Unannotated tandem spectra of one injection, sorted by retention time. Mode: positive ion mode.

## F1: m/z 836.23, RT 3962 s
Mass | abundance
----- | -----
267.025 | 85
268.026 | 47
269.013 | 73
281.055 | 181
282.018 | 112
283.030 | 182
284.121 | 55
301.090 | 36
343.041 | 55
355.066 | 465
356.073 | 542
357.062 | 1000
358.056 | 388
359.097 | 283
429.181 | 56
430.150 | 55
431.067 | 142
432.122 | 71
433.089 | 68
476.435 | 42
503.178 | 38
504.259 | 88
505.117 | 174
506.156 | 130
507.222 | 127
579.199 | 56
818.019 | 37
819.119 | 125

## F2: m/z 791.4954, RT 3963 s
Mass | abundance
----- | -----
321.972 | 249
322.974 | 50
417.438 | 232
418.442 | 487
434.852 | 59
435.510 | 487
436.448 | 1000
607.600 | 76
736.741 | 21
772.951 | 25
773.822 | 77
774.855 | 269
775.559 | 220

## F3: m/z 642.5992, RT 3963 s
Mass | abundance
----- | -----
268.325 | 26
341.313 | 1000
352.315 | 41
354.341 | 34
355.404 | 23
370.415 | 80
371.409 | 156
372.449 | 176
374.444 | 29
380.757 | 24
427.500 | 186
497.780 | 23
516.710 | 27
530.378 | 43
570.637 | 23
579.679 | 46
582.806 | 41
584.761 | 39
585.848 | 29
586.629 | 163
598.742 | 28
606.753 | 69
607.655 | 817
608.797 | 127
610.590 | 27
624.711 | 982
625.660 | 251
627.347 | 29

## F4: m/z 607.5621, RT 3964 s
Mass | abundance
----- | -----
137.138 | 114
151.158 | 82
153.177 | 25
165.194 | 49
179.213 | 44
193.237 | 39
249.277 | 204
267.262 | 1000
268.292 | 45
323.372 | 62
325.368 | 48
551.390 | 100
588.724 | 41
589.678 | 112
590.658 | 48

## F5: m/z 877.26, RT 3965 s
Mass | abundance
----- | -----
184.054 | 104
594.567 | 86
603.789 | 92
606.769 | 191
621.718 | 82
622.692 | 81
646.724 | 87
647.716 | 94
685.525 | 96
687.820 | 95
745.767 | 169
802.991 | 83
803.977 | 143
817.154 | 255
817.896 | 1000
818.833 | 199
820.302 | 77
825.077 | 89
831.711 | 161
840.871 | 107
841.942 | 82
844.931 | 100
846.083 | 172
848.082 | 107
859.013 | 603
859.980 | 687
860.890 | 164
868.897 | 76

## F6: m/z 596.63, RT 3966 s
Mass | abundance
----- | -----
173.111 | 56
201.207 | 148
239.272 | 143
240.282 | 131
241.299 | 32
267.273 | 363
268.281 | 422
269.288 | 108
272.276 | 57
295.296 | 349
296.285 | 549
297.286 | 174
300.329 | 99
301.335 | 62
323.385 | 180
324.368 | 422
356.408 | 47
508.612 | 67
521.637 | 117
540.511 | 59
541.497 | 66
543.615 | 107
550.570 | 39
560.666 | 54
561.643 | 407
577.722 | 74
578.707 | 623
579.646 | 1000

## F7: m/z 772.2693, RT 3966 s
Mass | abundance
----- | -----
147.065 | 146
149.044 | 387
167.055 | 41
184.073 | 39
207.032 | 220
209.011 | 37
221.084 | 1000
225.042 | 482
239.094 | 274
281.050 | 388
295.102 | 262
299.061 | 242
313.113 | 23
341.017 | 21
355.069 | 107
369.120 | 107

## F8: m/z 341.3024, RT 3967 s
Mass | abundance
----- | -----
81.069 | 256
83.078 | 156
89.111 | 23
95.104 | 350
97.084 | 338
109.087 | 263
111.092 | 234
123.108 | 255
125.100 | 59
137.177 | 148
151.117 | 57
153.179 | 44
167.178 | 21
249.256 | 128
267.260 | 497
285.242 | 1000
323.309 | 34
325.072 | 66
326.010 | 37

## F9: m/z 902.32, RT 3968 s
Mass | abundance
----- | -----
101.944 | 21
137.059 | 21
146.981 | 33
184.072 | 1000
263.161 | 21
492.047 | 23
672.958 | 29
697.639 | 36
719.631 | 65
841.802 | 43
842.606 | 39
843.617 | 213
883.851 | 44

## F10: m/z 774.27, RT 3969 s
Mass | abundance
----- | -----
147.065 | 170
149.044 | 510
150.043 | 55
151.041 | 78
184.073 | 58
207.031 | 193
209.028 | 58
221.083 | 1000
222.084 | 273
223.080 | 266
225.042 | 510
226.042 | 115
227.038 | 144
239.094 | 287
240.094 | 78
241.091 | 81
281.050 | 328
282.050 | 139
283.047 | 153
295.102 | 205
296.103 | 95
297.099 | 95
299.060 | 183
300.060 | 65
301.058 | 96
355.068 | 64
357.067 | 48
369.120 | 72

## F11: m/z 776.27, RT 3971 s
Mass | abundance
----- | -----
147.065 | 253
149.044 | 668
150.043 | 114
151.041 | 259
184.072 | 570
207.031 | 256
209.027 | 155
221.083 | 1000
222.084 | 455
223.080 | 730
224.081 | 119
225.042 | 557
226.042 | 255
227.038 | 347
239.094 | 300
240.094 | 133
241.090 | 235
281.050 | 281
282.050 | 174
283.047 | 387
295.101 | 148
296.102 | 92
297.099 | 189
299.060 | 172
300.061 | 107
301.058 | 236
357.066 | 95
371.120 | 84

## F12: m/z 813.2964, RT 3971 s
Mass | abundance
----- | -----
184.062 | 257
339.350 | 31
390.300 | 30
391.360 | 25
392.443 | 36
393.254 | 34
421.487 | 37
474.431 | 127
475.374 | 210
476.410 | 49
502.400 | 23
503.426 | 24
629.623 | 251
673.674 | 1000
702.717 | 37
753.826 | 32
754.866 | 29
755.742 | 41
756.698 | 33
757.546 | 49
758.621 | 25
767.917 | 22
777.907 | 22
778.824 | 28
782.810 | 24
795.803 | 336
796.876 | 254
797.806 | 34

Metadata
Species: Homo sapiens
MS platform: LTQ Orbitrap Velos
Treatment: icMERS-CoV infection
Method: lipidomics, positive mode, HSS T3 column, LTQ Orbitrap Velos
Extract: MPLEx chloroform phase (lipids)
Time: 48 h
Material: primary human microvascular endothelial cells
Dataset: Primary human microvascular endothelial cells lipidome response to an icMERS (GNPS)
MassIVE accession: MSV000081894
